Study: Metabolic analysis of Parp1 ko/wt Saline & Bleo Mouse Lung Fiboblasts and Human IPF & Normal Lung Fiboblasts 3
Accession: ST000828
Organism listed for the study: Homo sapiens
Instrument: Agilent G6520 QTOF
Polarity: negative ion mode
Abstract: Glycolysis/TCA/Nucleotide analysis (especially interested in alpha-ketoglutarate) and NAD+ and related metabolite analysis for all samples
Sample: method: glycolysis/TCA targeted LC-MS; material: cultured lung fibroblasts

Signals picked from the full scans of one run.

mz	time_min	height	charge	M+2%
539.944	15.67	1.2e3	-	-
257.981	15.69	1.5e3	-	-
755.982	15.69	1.1e3	-	-
121.030	15.69	8.2e2	-	-
434.901	15.70	8.6e2	-	-
260.087	15.70	8.5e2	-	-
299.006	15.70	7.5e2	-	-
213.944	15.72	2.3e3	-	-
304.115	15.72	2.1e3	-	-
255.929	15.72	8.5e2	-	-
145.013	15.74	1.7e3	-	-
263.043	15.74	1.0e3	-	-
223.017	15.77	1.0e3	-	-
171.042	15.80	1.4e3	-	-
156.987	15.82	1.1e3	-	-
227.203	15.82	1.0e3	-	-
162.036	15.82	7.9e2	-	-
285.099	15.82	7.9e2	-	-
156.990	15.84	1.4e3	-	-
281.247	15.84	1.4e3	-	-
211.033	15.84	9.1e2	-	-
421.066	15.85	1.1e3	-	-
258.036	15.85	8.0e2	-	-
279.232	15.87	7.6e2	-	-
124.006	15.90	8.5e2	-	-
261.054	15.90	8.3e2	-	-
261.016	15.90	8.0e2	-	-
619.429	15.90	8.0e2	-	-
436.076	15.92	2.6e3	-	-
595.317	15.92	8.2e2	-	-
645.447	15.94	2.4e3	-	-
455.084	15.94	2.0e3	1	-
673.478	15.94	1.7e3	1	-
647.462	15.94	1.7e3	1	-
978.976	15.94	8.2e2	-	-
239.034	15.95	1.7e3	-	-
299.004	15.97	1.0e3	-	-
142.022	15.97	9.8e2	-	-
204.912	15.99	8.2e2	-	-
241.216	16.00	1.2e3	-	-
671.464	16.00	1.1e3	1	-
857.974	16.02	1.3e3	-	-
192.955	16.02	7.7e2	-	-
581.954	16.02	7.5e2	-	-
409.236	16.04	1.5e3	1	-
395.252	16.04	7.8e2	-	-
723.495	16.05	9.7e2	-	-
249.038	16.07	1.5e3	-	-
232.924	16.07	1.1e3	-	-
646.452	16.07	1.1e3	-	-
560.138	16.09	1.2e3	-	-
197.971	16.09	1.2e3	-	-
134.895	16.09	9.4e2	-	-
132.935	16.09	8.8e2	-	-
393.240	16.09	7.6e2	-	-
695.460	16.10	9.2e2	1	-
305.021	16.12	1.0e3	-	-
469.076	16.14	1.3e3	-	-
491.056	16.14	9.7e2	-	-
431.225	16.14	8.7e2	-	-
208.934	16.15	8.8e2	-	-
443.973	16.19	1.1e3	1	96
223.019	16.19	8.8e2	-	-
1042.040	16.20	1.6e3	-	-
984.001	16.20	1.5e3	-	-
755.992	16.20	9.5e2	-	-
118.969	16.20	7.8e2	-	-
824.378	16.20	7.6e2	-	-
737.063	16.22	9.8e2	-	-
372.022	16.22	9.6e2	-	-
279.229	16.22	7.5e2	-	-
254.076	16.24	2.8e3	1	-
697.073	16.24	1.2e3	1	-
155.081	16.24	1.2e3	-	-
423.970	16.24	1.2e3	-	-
197.057	16.24	1.1e3	-	-
407.999	16.24	9.5e2	-	-
679.104	16.25	3.6e3	1	-
177.033	16.25	2.0e3	-	-
689.070	16.25	1.8e3	1	-
659.120	16.25	1.5e3	-	-
697.079	16.25	1.3e3	-	-
381.992	16.25	1.2e3	-	-
755.033	16.25	1.1e3	-	-
167.044	16.25	9.6e2	-	-
198.086	16.25	9.5e2	-	-
193.055	16.25	8.5e2	-	-
986.187	16.27	1.9e3	1	-
1024.144	16.27	1.5e3	1	36
238.079	16.27	1.5e3	-	-
210.087	16.27	1.4e3	-	-
1018.136	16.27	1.3e3	1	-
153.066	16.27	1.1e3	-	-
1008.168	16.27	1.1e3	1	-
227.199	16.27	8.9e2	-	-
181.059	16.27	8.4e2	-	-
407.995	16.27	8.3e2	-	-
184.110	16.27	7.9e2	-	-
828.973	16.27	7.9e2	-	-
964.204	16.29	1.4e3	-	-
1046.123	16.29	9.4e2	1	47
171.100	16.29	8.8e2	-	-
388.010	16.30	3.6e3	-	-
288.066	16.30	3.0e3	-	-
753.035	16.30	1.7e3	-	-
419.956	16.30	9.9e2	-	-
184.107	16.30	9.3e2	-	-
713.048	16.30	8.0e2	1	-
179.044	16.30	7.6e2	-	-
228.099	16.32	2.5e3	-	-
681.098	16.32	7.6e2	-	-
1002.162	16.34	2.5e3	1	34
160.007	16.34	1.8e3	-	-
696.080	16.34	1.6e3	-	-
769.010	16.34	1.3e3	-	-
410.058	16.34	7.9e2	-	-
260.087	16.35	1.7e3	-	-
638.140	16.35	8.5e2	-	-
653.112	16.37	2.2e3	1	-
477.917	16.37	1.1e3	-	-
439.944	16.37	7.6e2	-	-
711.051	16.39	2.7e3	-	-
284.268	16.39	1.1e3	-	-
145.060	16.39	9.3e2	-	-
171.136	16.39	8.5e2	-	-
403.985	16.40	3.3e3	1	-
771.004	16.40	9.0e2	-	-
691.974	16.42	1.7e3	-	-
459.948	16.42	1.7e3	-	-
261.063	16.42	1.0e3	-	-
285.101	16.42	7.8e2	-	-
419.960	16.44	1.0e3	-	-
461.943	16.47	1.5e3	-	-
402.992	16.47	1.0e3	-	-
299.004	16.47	8.3e2	-	-
249.033	16.49	1.9e3	-	-
417.963	16.49	1.7e3	-	-
475.921	16.49	8.5e2	-	-
242.080	16.49	8.3e2	-	-
142.021	16.52	9.3e2	-	-
311.219	16.54	1.2e3	-	-
247.040	16.55	2.6e3	-	-
309.094	16.55	1.7e3	-	-
226.996	16.55	1.3e3	-	-
94.979	16.55	7.7e2	-	-
168.041	16.59	9.7e2	-	-
285.203	16.59	8.5e2	-	-
472.241	16.59	7.8e2	-	-
285.206	16.60	9.7e2	-	-
318.076	16.64	1.2e3	-	-
145.014	16.64	8.6e2	-	-
242.075	16.64	7.7e2	-	-
470.255	16.65	8.5e2	-	-
283.189	16.65	7.6e2	-	-
249.029	16.67	1.7e3	-	-
345.036	16.67	1.3e3	-	-
92.928	16.67	1.0e3	-	-
487.283	16.67	8.4e2	-	-
978.975	16.67	7.6e2	-	-
94.924	16.69	1.1e3	-	-
142.999	16.70	8.4e2	-	-
231.098	16.70	7.7e2	-	-
142.019	16.74	1.0e3	-	-
94.980	16.74	9.8e2	-	-
176.045	16.74	7.9e2	-	-
118.968	16.74	7.9e2	-	-
253.216	16.74	7.7e2	-	-
156.989	16.75	2.1e3	-	-
256.236	16.75	1.8e3	-	-
152.938	16.75	1.6e3	-	-
285.099	16.75	9.8e2	-	-
143.041	16.75	7.8e2	-	-
210.028	16.77	2.0e3	-	-
257.175	16.77	1.3e3	-	-
261.060	16.77	9.5e2	-	-
130.087	16.77	8.4e2	-	-
346.025	16.77	7.8e2	-	-
188.055	16.79	1.6e3	-	-
130.050	16.79	1.6e3	-	-
281.248	16.79	1.2e3	-	-
232.920	16.79	9.9e2	-	-
232.008	16.80	1.5e3	-	-
204.912	16.82	9.8e2	-	-
230.915	16.82	7.6e2	-	-
187.097	16.85	3.2e3	-	-
215.126	16.85	9.2e2	-	-
134.895	16.85	8.9e2	-	-
173.957	16.85	7.5e2	-	-
136.933	16.87	8.0e2	-	-
129.019	16.89	2.8e3	-	-
256.237	16.89	1.9e3	-	-
173.081	16.89	1.2e3	-	-
145.053	16.89	9.5e2	-	-
131.034	16.89	9.1e2	-	-
254.961	16.89	7.8e2	-	-
117.016	16.94	2.0e3	-	-
671.096	16.94	1.0e3	-	-
709.052	16.94	8.2e2	-	-
651.102	16.95	1.6e3	-	-
635.121	16.95	1.5e3	1	-
